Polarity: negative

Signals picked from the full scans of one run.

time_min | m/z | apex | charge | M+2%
16.41 | 162.838 | 1.6e2 | - | -
16.43 | 423.326 | 1.5e2 | 1 | -
16.44 | 263.162 | 1.0e2 | - | -
16.45 | 495.309 | 7.4e2 | 1 | 8
16.46 | 874.677 | 5.8e1 | - | -
16.47 | 160.841 | 1.8e2 | - | -
16.47 | 195.810 | 1.5e2 | - | -
16.48 | 883.661 | 7.8e1 | - | -
16.48 | 655.502 | 7.1e1 | - | -
16.48 | 917.681 | 6.4e1 | - | -
16.48 | 481.324 | 6.3e1 | - | -
16.49 | 711.499 | 1.5e2 | - | -
16.50 | 712.511 | 7.3e1 | - | -
16.51 | 713.486 | 1.2e2 | - | -
16.51 | 509.349 | 9.2e1 | - | -
16.51 | 613.460 | 1.4e2 | 1 | -
16.52 | 467.327 | 1.0e2 | - | -
16.52 | 524.351 | 9.8e1 | - | -
16.53 | 523.341 | 2.4e2 | - | -
16.55 | 889.691 | 5.9e1 | - | -
16.57 | 883.648 | 8.7e1 | - | -
16.57 | 576.187 | 6.0e1 | - | -
16.58 | 451.312 | 1.7e3 | - | -
16.58 | 452.322 | 6.0e2 | 1 | -
16.58 | 697.487 | 1.0e2 | 1 | -
16.59 | 697.500 | 9.5e1 | - | -
16.61 | 467.345 | 2.7e2 | - | -
16.62 | 916.689 | 1.2e2 | - | -
16.64 | 713.479 | 8.1e1 | - | -
16.65 | 929.694 | 1.3e2 | - | -
16.65 | 669.504 | 1.3e2 | - | -
16.68 | 465.335 | 1.3e2 | - | -
16.68 | 883.649 | 9.8e1 | 1 | -
16.68 | 899.663 | 7.6e1 | - | -
16.68 | 670.507 | 7.1e1 | - | -
16.68 | 872.672 | 6.2e1 | - | -
16.70 | 882.640 | 6.3e1 | - | -
16.70 | 816.606 | 6.3e1 | - | -
16.71 | 685.509 | 8.8e1 | - | -
16.71 | 1077.770 | 7.8e1 | 1 | -
16.71 | 925.698 | 6.6e1 | - | -
16.72 | 871.657 | 9.6e1 | - | -
16.72 | 1049.753 | 5.8e1 | - | -
16.73 | 931.680 | 7.7e1 | - | -
16.73 | 1065.770 | 1.1e2 | - | -
16.73 | 845.604 | 6.1e1 | - | -
16.74 | 873.658 | 1.1e2 | - | -
16.74 | 713.500 | 8.9e1 | - | -
16.74 | 899.669 | 8.7e1 | - | -
16.75 | 881.648 | 8.6e1 | - | -
16.76 | 918.667 | 6.5e1 | 1 | -
16.77 | 874.667 | 7.0e1 | - | -
16.79 | 816.588 | 7.0e1 | - | -
16.79 | 831.609 | 6.0e1 | - | -
16.82 | 882.658 | 6.1e1 | - | -
16.82 | 927.701 | 5.9e1 | - | -
16.83 | 713.499 | 1.1e2 | - | -
16.83 | 466.340 | 7.4e1 | - | -
16.83 | 957.720 | 6.3e1 | - | -
16.83 | 541.418 | 5.9e1 | - | -
16.84 | 886.666 | 6.0e1 | - | -
16.84 | 929.690 | 1.6e2 | - | -
16.84 | 670.515 | 1.2e2 | - | -
16.84 | 899.658 | 1.1e2 | - | -
16.84 | 1049.744 | 7.6e1 | - | -
16.84 | 711.511 | 6.9e1 | - | -
16.84 | 845.614 | 5.8e1 | - | -
16.85 | 815.588 | 1.2e2 | 1 | 49
16.85 | 925.692 | 1.1e2 | - | -
16.85 | 918.677 | 8.5e1 | - | -
16.85 | 874.672 | 6.7e1 | - | -
16.85 | 913.669 | 6.1e1 | - | -
16.86 | 467.328 | 1.3e2 | - | -
16.86 | 885.669 | 1.1e2 | - | -
16.86 | 889.675 | 8.8e1 | - | -
16.86 | 1077.763 | 6.4e1 | - | -
16.87 | 829.603 | 6.4e1 | - | -
16.87 | 943.695 | 6.1e1 | - | -
16.88 | 831.610 | 8.2e1 | - | -
16.89 | 685.512 | 9.3e1 | - | -
16.89 | 815.600 | 9.3e1 | - | -
16.89 | 1066.774 | 8.8e1 | - | -
16.90 | 916.694 | 1.8e2 | - | -
16.90 | 481.343 | 1.3e2 | - | -
16.90 | 452.328 | 9.7e1 | - | -
16.90 | 437.337 | 1.0e3 | 1 | 8
16.90 | 931.685 | 8.7e1 | - | -
16.90 | 926.700 | 7.1e1 | - | -
16.91 | 655.509 | 7.0e1 | - | -
16.94 | 577.444 | 9.9e1 | 1 | -
16.97 | 943.700 | 6.4e1 | 1 | -
16.97 | 1007.722 | 5.8e1 | - | -
16.98 | 791.494 | 2.6e2 | - | -
16.98 | 781.464 | 1.6e2 | - | -
16.98 | 679.414 | 6.1e1 | - | -
17.00 | 571.377 | 6.7e1 | - | -
17.01 | 859.595 | 1.1e2 | 1 | -
17.01 | 925.688 | 1.1e2 | - | -
17.02 | 927.708 | 7.8e1 | 1 | -
17.02 | 845.605 | 7.4e1 | - | -
